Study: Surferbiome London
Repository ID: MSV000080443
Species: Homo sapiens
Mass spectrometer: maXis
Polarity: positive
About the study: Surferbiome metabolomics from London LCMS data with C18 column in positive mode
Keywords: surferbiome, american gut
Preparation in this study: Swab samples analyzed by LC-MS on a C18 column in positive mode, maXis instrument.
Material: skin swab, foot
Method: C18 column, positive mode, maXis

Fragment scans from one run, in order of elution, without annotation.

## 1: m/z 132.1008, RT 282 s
mz = { 86.0696,86.0939,87.1017,91.0527,98.0665,109.0324,111.0530,115.0710,132.1017 };
intensity = { 26,100,9,5,11,12,12,7,65 };

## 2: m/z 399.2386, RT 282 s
mz = { 97.0690,99.0473,109.1009,125.0930,133.0970,151.1090,152.0954,155.1059,163.0744,175.1356,189.0849,195.0602,222.1011,224.1470,228.1376,235.1412,271.1318,272.1671,279.1970,288.0987,302.1153,329.2046,361.2200,363.2222,366.2935,379.2499,381.2617,399.2405 };
intensity = { 33,35,35,41,41,36,36,46,46,34,33,39,42,41,38,40,37,46,36,33,41,33,44,46,34,69,34,100 };

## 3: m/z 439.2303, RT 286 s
mz = { 105.0723,135.1255,147.0822,160.9902,168.0377,183.1756,185.0502,189.1258,195.1073,203.1377,232.2088,233.0804,243.1208,246.1334,250.1729,299.1443,319.1866,341.0855,351.1815,361.6742,363.2258,368.1866,377.2780,408.2723,419.2269,430.2372,437.2607,439.2323 };
intensity = { 11,9,8,8,8,10,8,10,10,8,8,8,10,9,8,8,8,8,8,9,9,8,8,8,8,9,15,100 };

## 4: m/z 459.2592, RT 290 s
mz = { 93.0686,109.1014,149.0560,161.0943,173.0772,177.0479,189.1121,193.0881,202.1359,212.1573,227.1329,231.1286,241.0176,241.1411,245.1418,253.1455,255.1614,261.1109,269.1457,284.1476,318.2426,422.2345,423.2505,424.2395,425.2495,441.2464,443.2574,453.1963 };
intensity = { 31,58,84,36,31,33,43,32,39,32,36,48,32,40,78,100,37,38,33,32,33,34,41,33,36,58,50,34 };

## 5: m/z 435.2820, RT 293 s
mz = { 108.0943,113.0606,121.0406,135.1183,139.0498,163.0736,164.0422,165.0877,180.1244,189.1055,195.1159,228.1319,243.0530,245.1380,247.1516,261.1093,265.8555,300.2688,312.1310,335.2011,341.2073,363.1544,380.2187,399.1349,415.2268,416.2424,433.2552,435.2810 };
intensity = { 13,17,17,15,25,21,14,13,14,16,14,22,15,13,17,14,15,14,14,14,15,14,16,24,45,14,28,100 };

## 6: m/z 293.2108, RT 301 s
mz = { 95.0874,106.0373,107.0487,114.0795,123.1138,135.1112,137.0614,143.1053,147.1161,151.1121,153.1243,161.0988,161.1348,163.1126,172.1182,175.0988,177.1334,191.1845,203.1775,211.1308,233.0791,233.1216,257.1698,264.1014,272.0917,275.2066,277.2146,293.2139 };
intensity = { 35,39,39,54,39,35,41,36,76,48,41,39,35,39,45,55,41,36,39,39,68,37,42,43,41,46,55,100 };

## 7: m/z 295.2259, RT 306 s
mz = { 91.1115,95.0874,99.0849,121.1017,123.1138,125.0646,135.1196,137.0926,147.1185,151.1131,151.1506,157.0978,161.1398,163.1090,165.0799,217.1228,233.2241,242.1456,243.2139,244.0890,265.1621,274.1746,277.1714,277.2160,277.3137,279.2341,293.2126,295.2216 };
intensity = { 32,40,39,39,32,35,32,50,32,41,34,41,34,58,31,35,50,31,41,36,32,34,37,100,39,51,32,61 };

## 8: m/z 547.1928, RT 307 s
mz = { 95.0486,101.0675,115.0368,126.1048,153.0554,159.1173,175.1497,177.1087,191.0882,225.1210,233.0770,251.1705,307.1808,318.6684,326.1674,337.1044,337.2354,338.1054,339.1119,385.2234,415.2268,419.2703,431.2734,468.6705,493.3502,545.2643,545.3047,545.3443 };
intensity = { 3,3,3,3,3,4,3,3,3,3,11,4,4,3,3,100,5,28,4,3,5,3,3,3,5,4,4,3 };

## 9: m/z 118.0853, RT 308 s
mz = { 80.1927,99.9495,118.0843 };
intensity = { 6,17,100 };

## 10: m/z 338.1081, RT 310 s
mz = { 100.0768,121.0668,135.1136,149.0199,151.0769,171.0169,194.1674,202.0571,214.0525,214.0816,222.1576,223.1335,224.2037,260.1720,261.1797,263.1205,264.0596,270.1150,274.9356,301.1146,313.7872,315.1972,320.2925,321.2075,336.1297,336.2317,336.3666,338.1087 };
intensity = { 8,7,6,6,6,7,5,5,6,7,5,6,6,6,7,8,7,6,6,5,6,6,7,6,5,6,6,100 };

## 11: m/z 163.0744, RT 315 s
mz = { 83.9400,85.9608,91.0508,98.0330,105.0338,107.0839,119.0498,120.0801,143.9936,147.0775,163.0755 };
intensity = { 3,7,12,16,32,27,12,10,4,7,100 };

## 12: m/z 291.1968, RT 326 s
mz = { 85.0620,97.1005,99.0751,103.1143,106.0375,109.1032,123.1029,150.1091,158.1562,171.1965,178.1264,179.0988,201.1597,211.2120,215.1855,219.1812,223.0920,224.7816,235.0989,244.1731,245.1588,253.2704,261.0739,271.2839,278.1256,289.1933,289.2921,291.2001 };
intensity = { 45,33,32,32,32,38,48,39,34,32,32,30,38,56,30,36,32,41,38,32,33,40,45,61,46,32,61,100 };

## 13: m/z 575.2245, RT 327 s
mz = { 107.0798,149.0565,153.0890,157.1178,177.1116,213.1194,214.1077,227.1295,228.1264,251.0826,261.1081,263.1150,267.1550,275.1267,334.0933,337.1046,337.7825,338.1096,365.1354,369.2274,385.2246,386.2354,397.2183,415.2448,416.2601,521.3559,557.3315,573.3430 };
intensity = { 8,13,7,7,6,7,6,18,9,7,45,11,6,6,9,100,6,11,6,9,7,6,8,11,7,7,11,8 };

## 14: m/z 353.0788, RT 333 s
mz = { 121.1036,137.0914,141.1263,167.1034,205.0458,207.1518,208.1429,213.1194,217.1927,258.1968,263.2101,267.1560,273.1316,276.1326,280.2571,281.1996,285.0696,291.2242,302.6749,315.2635,317.2183,317.2572,334.2273,335.2110,351.1215,351.1860,351.2133,353.0765 };
intensity = { 50,33,53,44,42,32,47,38,52,35,50,36,59,46,41,32,36,48,41,35,71,35,37,39,34,59,53,100 };

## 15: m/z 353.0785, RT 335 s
mz = { 91.0527,95.0855,139.1100,143.1052,150.1015,152.0880,153.0868,159.1174,161.1398,175.1566,181.1260,183.9998,185.1341,204.0482,205.1230,211.1539,215.0203,224.1320,236.2337,237.1359,248.1805,253.2257,268.1158,277.2143,335.2261,337.2438,351.2288,353.0786 };
intensity = { 50,41,56,37,35,39,53,51,38,52,49,43,51,66,35,45,42,43,41,41,43,43,45,41,37,36,74,100 };

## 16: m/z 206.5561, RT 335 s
mz = { 105.0322,106.0381,122.0463,125.9821,129.9940,133.0969,149.0925,160.9911,161.9938,171.0740,178.9990,184.0025,187.1138,188.1185,189.1177,193.9706,195.0465,197.0152,197.0447,204.0482 };
intensity = { 100,62,37,38,3,33,22,27,33,3,70,25,15,29,28,26,89,18,9,33 };

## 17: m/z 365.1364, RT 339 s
mz = { 83.0844,99.0810,101.0253,107.0819,111.0762,133.0856,149.0539,159.1151,163.1117,165.7959,178.1290,183.0145,184.0729,199.1769,211.0588,214.9813,215.0279,221.1485,240.1270,244.1047,249.1807,261.8549,323.1878,329.2626,341.1265,349.1474,363.2226,365.1383 };
intensity = { 7,8,8,8,11,8,8,8,8,7,8,8,9,7,9,7,10,7,8,11,8,9,8,9,8,7,9,100 };

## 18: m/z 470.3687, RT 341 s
mz = { 99.0078,109.0989,123.1160,135.0766,137.9729,140.1177,141.0901,155.1382,177.1116,183.0278,200.1655,204.1108,213.1140,215.2016,246.1680,261.1139,262.1141,291.2893,295.1936,299.1653,323.2269,327.1940,419.2862,419.3202,451.3030,453.3420,454.3545,470.3694 };
intensity = { 31,32,29,51,41,29,40,28,47,29,29,35,34,55,29,44,50,30,33,35,30,31,32,31,41,100,33,76 };

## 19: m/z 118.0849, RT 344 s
mz = { 100.9975,101.0215,118.0845 };
intensity = { 7,21,100 };

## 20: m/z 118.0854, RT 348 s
mz = { 89.7090,100.9596,107.9454,118.0850 };
intensity = { 14,16,5,100 };

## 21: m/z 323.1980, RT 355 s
mz = { 96.9692,105.0306,107.0839,109.0053,109.0636,123.1160,136.9988,138.0009,145.0445,156.1301,175.1093,178.0774,180.9121,193.0616,194.0827,195.0761,211.0759,223.0762,223.1096,228.2908,251.0715,251.1060,266.1244,267.1373,279.0990,281.2931,307.2610,323.2025 };
intensity = { 17,16,15,34,17,19,100,27,21,16,18,16,21,18,16,20,18,68,16,16,75,31,18,44,44,53,28,92 };

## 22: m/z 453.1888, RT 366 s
mz = { 87.0424,114.0923,129.0688,145.1074,160.1321,165.0825,165.1131,201.0524,245.1025,245.1679,255.1687,257.1667,279.2337,283.2775,302.1191,303.2534,311.0501,329.1038,339.3077,352.1436,403.2835,405.1498,428.1772,435.3075,437.3509,451.2676,451.3464,453.1890 };
intensity = { 9,10,8,12,11,9,11,10,8,8,9,9,10,8,10,9,8,8,11,10,8,23,16,10,17,13,10,100 };

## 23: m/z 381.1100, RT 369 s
mz = { 105.0510,109.0995,147.0824,147.1138,149.0635,155.1382,169.1297,177.1143,187.1003,193.0278,196.1279,223.1275,235.1322,243.0962,271.1491,277.1516,308.2726,322.3146,324.2356,353.3346,362.2986,363.2717,364.2726,365.2027,365.2673,379.1520,379.2517,381.1094 };
intensity = { 15,10,14,10,13,12,16,10,9,8,14,11,10,7,9,8,12,10,11,13,10,9,9,11,9,16,8,100 };

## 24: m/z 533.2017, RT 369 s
mz = { 105.0321,106.0358,149.0591,160.9917,163.0746,164.0769,179.0003,301.1085,341.0704,362.1280,363.1291,364.1205,381.1017,399.1100,503.1384,504.1408,521.1500 };
intensity = { 21,3,4,5,25,5,4,7,4,100,11,4,6,17,19,9,4 };

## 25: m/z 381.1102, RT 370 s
mz = { 97.0652,99.0415,118.1018,119.0867,151.1019,158.9947,165.0953,165.1260,175.0384,177.2096,215.0600,215.1445,222.0302,271.1582,285.0569,293.3286,295.8705,306.2205,319.2262,322.3129,335.2811,338.0969,355.2317,361.3044,363.3324,365.2484,379.2077,381.1103 };
intensity = { 6,7,5,7,9,6,7,7,8,7,3,7,7,7,7,7,7,8,8,7,4,7,7,8,5,5,6,100 };

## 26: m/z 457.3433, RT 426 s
mz = { 93.0686,97.1002,128.0746,133.0856,135.0454,137.1346,146.0834,147.1145,149.1347,153.0528,173.1323,179.1036,193.1933,210.1194,217.1518,235.1288,243.1702,267.1725,275.2670,341.2102,351.1928,355.2647,383.3274,439.3126,446.8330,447.3142,450.8000,457.3493 };
intensity = { 3,3,3,4,5,5,3,4,2,3,4,3,4,5,3,4,3,4,4,3,3,3,3,5,3,5,3,100 };

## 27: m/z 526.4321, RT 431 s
mz = { 89.0563,133.0840,177.1107,178.1152,191.1539,199.1329,217.9168,233.0831,243.1576,261.1019,265.1633,276.1722,283.2621,284.2659,285.2697,296.1910,315.2834,317.7070,421.7930,490.8035,507.4074,508.4081,509.4038,510.4062,511.4029,515.3388,524.3058,526.4377 };
intensity = { 20,22,28,9,9,33,9,9,10,9,10,9,43,13,13,9,16,9,9,9,9,9,89,36,10,9,11,100 };

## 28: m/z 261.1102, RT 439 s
mz = { 110.0643,131.1046,147.1859,151.1065,169.0803,177.8211,181.1152,189.0547,225.1578,227.0788,228.1645,243.1269,243.2323,261.1102 };
intensity = { 9,10,7,9,10,9,10,10,14,8,12,10,7,100 };

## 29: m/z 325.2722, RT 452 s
mz = { 88.0730,95.0876,97.1024,101.0717,115.0712,129.1322,134.8827,158.1787,173.1553,207.1411,209.1515,212.1201,234.1702,235.2086,240.1271,241.2157,251.2372,255.0070,267.1564,279.2440,281.0539,305.2057,307.2686,307.2999,308.2973,311.1835,323.1379,325.2755 };
intensity = { 20,23,20,30,17,21,15,20,22,26,15,19,19,17,18,12,15,14,25,11,15,17,18,13,18,24,24,100 };

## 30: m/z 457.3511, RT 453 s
mz = { 97.1004,117.0843,127.9466,133.0512,135.1413,161.1319,165.0927,199.0222,217.0316,217.1932,222.8722,233.1855,267.0040,299.2616,309.2170,313.2697,327.2365,335.2410,339.3444,340.2091,405.4341,409.3499,413.4625,415.2064,437.3321,439.3520,455.3595,457.3492 };
intensity = { 10,9,9,10,8,8,8,8,8,13,8,9,8,9,8,9,8,10,8,8,9,8,9,8,9,12,10,100 };

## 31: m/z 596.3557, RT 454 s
mz = { 89.0551,166.0929,168.1075,170.9805,177.1100,179.0641,180.9894,188.9903,216.9892,232.1334,234.9972,237.0535,262.9937,263.9964,273.0765,283.1529,319.0580,337.1017,375.1156,449.1921,476.3278,489.3527,505.2581,579.3264,580.3281,581.3361,581.4630,582.3337 };
intensity = { 16,9,10,10,24,9,45,15,17,12,23,11,73,11,9,16,19,16,9,11,9,9,18,100,47,19,22,10 };

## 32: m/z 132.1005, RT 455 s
mz = { 86.0953,87.1000,110.0145,123.0522,132.1006 };
intensity = { 56,13,13,14,100 };

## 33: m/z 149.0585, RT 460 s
mz = { 80.9473,91.0526,105.0312,105.9184,106.0351,116.9700,149.0597 };
intensity = { 9,10,36,6,9,13,100 };

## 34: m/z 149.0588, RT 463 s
mz = { 80.9455,103.0534,105.0331,116.9721,149.0593 };
intensity = { 7,9,22,6,100 };

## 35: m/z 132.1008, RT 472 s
mz = { 86.0567,86.0948,87.0973,100.0071,109.0262,109.1321,110.0149,111.0205,113.0119,113.9606,115.9705,116.9724,117.9613,118.9630,120.0224,126.9568,132.1011 };
intensity = { 21,68,20,16,15,9,19,17,11,14,12,10,9,10,19,9,100 };

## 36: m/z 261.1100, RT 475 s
mz = { 85.0620,127.1137,147.0486,156.0805,189.1342,204.8356,207.1339,209.1541,215.1823,217.1375,219.0456,237.8068,245.1360,259.1308,261.1107 };
intensity = { 1,3,1,9,7,5,7,10,6,11,2,6,5,4,100 };

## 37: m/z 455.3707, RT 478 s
mz = { 81.0710,107.0788,109.1011,137.1308,149.1291,156.9734,165.1592,175.1147,177.1241,177.1593,195.1160,199.1475,210.1069,217.1523,225.1692,237.1406,259.2079,300.1978,303.1948,321.2931,328.3219,333.1262,339.2750,377.3134,395.3285,413.3859,437.3395,455.3690 };
intensity = { 14,12,19,21,12,15,14,13,13,12,12,18,16,19,14,17,12,12,16,17,14,13,14,16,35,21,14,100 };

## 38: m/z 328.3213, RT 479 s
mz = { 81.0693,83.0827,97.0692,100.0749,109.0991,111.0805,111.1161,127.0714,128.1042,130.0646,135.1173,142.1346,163.0737,189.1318,198.1796,201.1824,225.2231,230.1391,247.2393,261.0998,282.2751,291.9279,295.1826,307.6975,310.3125,311.2960,320.6773,328.3225 };
intensity = { 9,11,9,9,9,10,10,8,9,11,10,10,9,12,11,8,10,8,10,9,8,11,14,10,12,8,10,100 };

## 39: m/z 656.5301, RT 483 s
mz = { 85.0985,87.0553,117.0892,133.0852,175.1348,177.1134,195.1450,213.1399,261.1151,262.1955,264.1819,270.7050,273.1830,279.7086,320.2466,337.1087,338.1093,339.1060,365.1300,370.2376,443.3565,447.2912,484.0675,505.3325,559.4318,639.4990,654.6460,656.5294 };
intensity = { 17,19,44,41,43,34,30,18,16,17,20,21,18,15,17,23,22,37,17,17,19,17,16,21,15,30,16,100 };

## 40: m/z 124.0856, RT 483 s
mz = { 78.8913,102.8498,124.0867 };
intensity = { 13,1,100 };

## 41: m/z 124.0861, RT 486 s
mz = { 81.9124,94.0242,124.0862 };
intensity = { 6,7,100 };

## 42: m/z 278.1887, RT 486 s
mz = { 117.0703,149.0924,150.1355,155.0984,165.0695,182.0929,189.0800,190.0755,191.0809,203.0863,204.0538,205.1033,215.1645,217.1255,218.2194,219.0601,219.1218,224.1854,225.1508,233.1323,234.1301,236.1388,238.1622,261.1439,261.2403,278.1920 };
intensity = { 49,23,11,35,42,35,45,32,63,30,28,35,40,34,31,30,40,32,40,59,38,47,22,31,25,100 };

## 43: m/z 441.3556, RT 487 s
mz = { 95.0855,97.0984,112.0819,141.1620,143.1012,189.0904,191.1763,203.1293,203.1747,211.1655,239.1483,240.1761,245.2300,250.1290,271.2366,278.1120,279.2336,337.2784,355.2951,361.2247,377.2319,424.3288,425.3542,430.7531,438.3449,439.2729,439.3506,441.3539 };
intensity = { 2,2,3,2,2,2,2,2,2,2,2,2,2,2,2,2,2,2,2,2,2,2,2,2,2,2,9,100 };

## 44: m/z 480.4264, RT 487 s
mz = { 81.0665,85.0986,89.0573,128.1557,133.0845,134.0863,137.0940,151.0968,161.1348,177.1155,187.1438,191.0993,239.1478,239.2528,241.1382,288.2708,337.1087,373.3118,397.3480,438.3318,441.3304,461.3708,462.3724,463.4002,463.4627,464.4030,465.3722,480.4240 };
intensity = { 15,12,29,12,29,12,14,12,11,24,11,12,15,11,12,12,17,16,16,11,11,13,17,100,11,28,29,29 };

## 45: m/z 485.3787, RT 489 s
mz = { 89.0794,123.1160,133.0878,167.1027,175.1119,182.1414,187.0948,189.1068,193.0858,207.8423,225.0586,249.2621,265.2462,283.1870,290.1504,298.1655,299.2606,308.2306,313.2790,315.1758,337.1141,338.1149,465.3635,466.3823,467.3549,469.3805,483.3515,485.3787 };
intensity = { 9,11,11,10,9,9,10,12,11,10,10,13,11,9,13,10,22,9,21,12,11,10,20,16,19,9,27,100 };

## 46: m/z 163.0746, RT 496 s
mz = { 105.0314,106.0373,107.0612,114.9559,120.0386,148.0869,163.0729 };
intensity = { 42,29,33,26,4,52,100 };

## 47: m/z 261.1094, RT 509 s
mz = { 100.0906,113.1281,120.0342,123.0806,125.1134,137.0264,151.0723,181.1343,203.0498,203.1292,209.1526,217.9171,218.9777,219.1160,227.1567,227.2016,242.0990,243.1238,245.0649,245.1458,261.1118 };
intensity = { 2,12,11,8,9,7,9,9,12,7,9,11,12,6,8,7,3,7,9,11,100 };

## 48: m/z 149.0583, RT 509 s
mz = { 105.0346,105.1079,106.0359,109.0261,109.0967,116.9723,119.9841,121.0360,139.9881,149.0585 };
intensity = { 17,3,15,10,1,21,11,14,10,100 };

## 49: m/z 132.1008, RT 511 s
mz = { 86.0938,111.0173,132.1006 };
intensity = { 64,15,100 };

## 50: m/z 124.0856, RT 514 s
mz = { 99.9951,120.0233,124.0857 };
intensity = { 1,3,100 };

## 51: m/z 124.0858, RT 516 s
mz = { 77.9935,94.9441,118.0239,124.0868 };
intensity = { 3,4,4,100 };
